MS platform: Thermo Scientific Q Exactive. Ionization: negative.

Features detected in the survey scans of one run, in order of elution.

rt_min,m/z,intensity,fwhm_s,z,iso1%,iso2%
3.17,137.024,2.3e5,5,1,7,-
3.17,85.029,2.0e5,10,-,-,-
3.17,93.034,1.8e5,5,-,-,-
3.17,149.024,1.4e5,8,-,-,-
3.17,92.025,1.2e5,5,-,-,-
3.17,235.181,9.6e4,4,-,-,-
3.17,239.033,9.0e4,4,-,-,-
3.17,136.040,8.5e4,15,-,-,-
3.17,170.082,5.4e4,6,-,-,-
3.17,94.030,4.8e4,45,-,-,-
3.17,225.007,4.4e4,5,-,-,-
3.17,140.046,4.3e4,4,-,-,-
3.17,150.056,4.2e4,8,-,-,-
3.17,204.066,3.8e4,4,-,-,-
3.18,816.575,2.6e5,6,1,50,22
3.18,149.001,2.4e5,4,-,-,-
3.18,864.575,1.8e5,6,1,51,-
3.18,91.022,1.6e5,6,-,-,-
3.18,242.103,9.4e4,6,-,-,-
3.18,167.020,9.2e4,5,-,-,-
3.18,95.010,5.9e4,3,-,-,-
3.18,106.041,5.3e4,13,-,-,-
3.19,870.586,4.2e5,6,1,55,15
3.19,842.555,3.0e5,6,1,47,-
3.19,224.165,1.9e5,7,1,14,-
3.19,818.555,1.6e5,6,1,50,22
3.19,844.607,1.6e5,6,1,52,13
3.19,892.606,1.5e5,6,1,56,19
3.19,866.555,1.2e5,6,1,46,-
3.19,846.586,1.1e5,6,1,44,11
3.19,894.585,9.6e4,6,1,53,21
3.19,241.073,8.3e4,6,-,-,-
3.19,111.020,4.7e4,45,-,-,-
3.20,186.077,5.3e4,7,-,-,-
3.20,78.896,4.1e4,17,-,-,-
3.21,95.025,2.7e5,46,-,-,-
3.21,94.951,6.9e4,17,-,-,-
3.21,303.233,4.8e4,18,-,-,-
3.21,250.981,4.4e4,13,-,-,-
3.21,425.123,3.7e4,5,-,-,-
